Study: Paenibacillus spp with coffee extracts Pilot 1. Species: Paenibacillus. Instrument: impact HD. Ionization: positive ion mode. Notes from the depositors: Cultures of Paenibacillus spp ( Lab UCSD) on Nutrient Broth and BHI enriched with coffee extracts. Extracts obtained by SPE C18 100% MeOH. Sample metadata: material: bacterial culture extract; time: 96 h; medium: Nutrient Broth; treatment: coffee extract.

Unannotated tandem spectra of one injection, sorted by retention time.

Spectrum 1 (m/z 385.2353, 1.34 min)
70.022  22
72.039  8
84.040  5
86.057  19
110.035  7
120.048  4
127.054  3
129.070  6
136.045  5
143.087  3
155.054  3
173.066  100
174.068  9
183.124  3
185.140  14
197.104  2
217.096  7
229.133  3

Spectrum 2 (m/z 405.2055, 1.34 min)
70.022  13
84.041  31
86.056  21
110.036  12
120.047  100
121.050  13
127.053  11
129.070  53
130.054  42
136.044  17
143.087  16
147.083  30
159.063  15
186.066  16
197.105  14
231.092  42
232.093  9
405.205  30

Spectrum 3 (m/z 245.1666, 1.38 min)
70.022  16
84.041  16
86.057  100
91.016  12
103.017  13
110.036  18
120.048  52
125.038  17
129.069  12
130.034  16
154.044  17
158.069  12
181.069  22
186.067  21
214.065  91
215.070  14
229.088  45
230.090  22

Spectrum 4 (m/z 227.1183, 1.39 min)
68.006  13
70.022  11
86.020  29
86.057  26
114.020  35
114.056  9
120.048  6
125.039  10
136.080  28
143.048  11
153.036  9
153.109  25
158.067  7
169.034  8
170.042  100
171.046  8
199.121  27
227.119  49

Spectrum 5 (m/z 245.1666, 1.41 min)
70.020  15
84.041  28
86.057  86
91.016  21
110.036  26
120.047  67
125.039  16
129.070  21
130.033  26
136.044  13
154.046  31
181.072  46
186.069  26
187.071  11
214.064  100
215.068  20
229.090  41
230.092  16

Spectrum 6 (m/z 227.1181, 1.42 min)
68.006  13
70.022  10
86.021  49
86.057  47
114.021  41
114.057  15
124.079  9
125.038  9
136.081  44
143.048  9
153.036  9
153.110  27
169.035  9
170.042  100
171.045  7
181.108  8
199.120  33
227.118  51

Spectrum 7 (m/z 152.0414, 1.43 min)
80.010  9
80.993  6
93.990  5
94.027  5
106.029  7
107.025  5
108.008  6
109.016  4
110.024  33
112.005  16
119.026  7
121.042  7
124.044  5
126.022  11
134.029  100
135.031  5
135.061  6
152.041  17

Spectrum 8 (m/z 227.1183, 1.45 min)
68.006  18
70.023  14
86.021  46
86.057  44
113.036  9
114.021  40
114.057  12
125.039  13
136.081  41
143.048  7
153.110  27
158.068  7
169.033  7
170.042  100
171.050  7
181.106  8
199.121  30
227.118  44

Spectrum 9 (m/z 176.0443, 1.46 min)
80.993  19
88.998  6
91.016  10
98.938  11
103.017  6
108.009  12
109.017  16
118.031  10
120.047  33
126.994  11
130.033  6
132.050  9
133.021  17
134.028  31
146.031  34
147.037  9
148.044  9
176.045  100

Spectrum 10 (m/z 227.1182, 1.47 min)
68.006  19
70.022  10
86.020  50
86.057  51
114.020  36
114.057  18
124.079  8
125.038  37
136.081  32
143.051  7
153.073  8
153.109  37
158.067  8
170.042  100
181.071  21
181.108  13
199.120  36
227.118  65

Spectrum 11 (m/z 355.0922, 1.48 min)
70.022  3
86.057  2
89.000  2
98.938  8
110.036  2
116.952  3
117.000  8
120.047  2
127.054  6
129.070  2
135.013  18
136.016  2
144.999  16
155.053  5
163.011  100
164.015  10
313.092  3
331.105  5

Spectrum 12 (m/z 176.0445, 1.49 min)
80.008  8
80.993  22
98.938  10
103.018  8
107.037  8
108.009  20
109.016  11
118.031  10
120.047  32
126.994  14
130.033  7
132.048  11
133.021  19
134.029  28
146.030  29
147.038  17
148.045  10
176.044  100

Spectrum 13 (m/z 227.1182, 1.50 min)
68.007  25
70.022  12
86.021  69
86.057  46
114.021  50
114.057  28
125.038  55
136.081  56
143.051  13
153.074  15
153.110  33
169.034  9
170.042  100
171.048  9
181.071  23
181.109  10
199.121  45
227.118  80

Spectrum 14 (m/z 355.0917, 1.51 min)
70.022  3
86.057  2
88.999  2
98.938  6
116.999  7
127.055  5
135.013  21
144.998  18
155.053  5
163.011  100
164.015  10
313.094  3
331.106  4

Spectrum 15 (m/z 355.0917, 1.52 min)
70.022  4
86.057  2
89.000  2
98.938  4
116.952  2
117.000  8
127.054  5
135.013  21
144.998  19
155.053  4
163.011  100
164.015  9
331.104  2

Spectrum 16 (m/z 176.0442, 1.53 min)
80.008  5
80.993  18
96.006  6
98.938  8
108.008  100
109.015  9
118.031  6
120.047  22
126.022  6
126.994  9
130.033  7
132.049  6
133.021  33
134.027  22
146.030  27
147.037  13
148.047  15
176.045  59

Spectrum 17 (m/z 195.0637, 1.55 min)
70.022  3
83.020  8
109.004  5
110.036  27
123.010  17
124.079  3
138.035  100
139.038  4
154.045  6
195.064  26

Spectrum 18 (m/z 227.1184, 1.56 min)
68.006  20
70.022  9
72.002  12
86.021  83
86.057  23
114.020  50
114.057  35
125.039  28
136.081  54
143.051  12
153.110  24
154.094  10
170.042  68
181.072  12
181.108  12
199.121  38
210.090  7
227.118  100

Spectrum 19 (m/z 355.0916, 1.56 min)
70.022  3
88.999  3
98.938  5
117.000  6
127.054  7
135.013  21
136.016  2
144.998  18
146.002  2
155.053  5
163.011  100
164.015  9

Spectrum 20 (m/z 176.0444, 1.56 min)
80.008  5
80.993  7
98.938  6
104.014  5
108.009  100
109.015  6
118.031  5
120.047  11
126.021  5
126.994  3
132.013  3
132.049  7
133.021  31
134.029  13
146.030  19
147.037  12
148.046  12
176.045  33

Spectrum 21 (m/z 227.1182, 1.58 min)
68.006  20
72.002  14
86.021  85
86.057  23
114.020  47
114.057  42
125.038  19
136.081  62
143.051  14
153.110  22
154.094  12
169.034  6
170.042  57
181.071  7
181.108  7
199.120  36
210.089  6
227.118  100

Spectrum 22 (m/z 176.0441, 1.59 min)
80.010  5
80.993  6
96.006  4
98.937  3
106.030  3
108.009  100
109.013  4
118.030  3
120.048  8
126.023  5
126.993  3
132.014  3
133.020  27
134.029  12
146.030  15
147.037  5
148.046  11
176.045  20

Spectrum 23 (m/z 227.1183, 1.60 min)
68.006  23
72.002  15
86.020  88
86.057  22
114.020  45
114.057  39
125.038  25
136.081  51
143.051  12
153.110  22
154.094  10
170.042  58
181.072  10
181.109  7
182.092  6
199.121  37
210.091  7
227.118  100

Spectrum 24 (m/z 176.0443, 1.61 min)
80.008  5
80.993  5
98.938  3
104.013  3
108.009  100
109.016  6
118.030  3
120.047  11
126.021  8
130.033  3
132.050  4
133.021  21
134.029  14
146.030  13
147.037  7
148.046  10
158.033  3
176.045  20

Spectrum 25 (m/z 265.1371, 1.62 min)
70.022  7
72.039  6
84.042  4
91.015  3
93.031  3
103.017  14
110.035  7
116.036  20
120.047  100
121.051  8
130.034  6
132.012  4
157.046  4
158.035  6
160.047  3
163.015  3
175.060  3
263.121  3

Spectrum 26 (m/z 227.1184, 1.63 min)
68.006  18
72.002  11
86.021  90
86.057  22
114.020  44
114.057  47
124.079  9
125.038  23
136.081  59
143.052  14
153.110  28
154.094  11
170.042  63
181.072  9
181.107  9
182.092  7
199.120  41
227.118  100

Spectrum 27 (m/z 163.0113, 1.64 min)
62.980  9
76.996  5
79.013  8
89.000  100
96.007  19
103.016  8
105.008  8
116.999  23
117.022  10
120.010  5
120.046  7
122.052  6
133.020  14
134.027  20
135.013  23
145.046  6
146.032  7
161.045  6

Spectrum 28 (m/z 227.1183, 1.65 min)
68.006  18
72.001  11
86.021  84
86.057  28
114.020  45
114.057  33
125.038  23
126.021  6
136.081  49
143.051  10
153.074  6
153.110  25
154.094  11
170.042  51
181.071  10
181.107  8
199.121  34
227.118  100

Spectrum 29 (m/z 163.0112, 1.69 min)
62.978  7
88.999  100
90.001  7
94.020  8
96.006  23
103.018  8
117.001  27
120.047  9
121.040  7
122.051  16
123.036  9
124.042  6
133.021  10
135.012  19
136.041  9
146.028  8
146.057  6
163.010  7

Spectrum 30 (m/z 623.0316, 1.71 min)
269.921  5
286.125  7
287.933  5
289.928  7
331.940  13
351.949  10
353.944  5
393.963  24
413.970  15
415.966  14
455.981  22
457.977  7
475.988  22
477.985  39
540.003  100
541.007  10
558.015  32
623.031  76
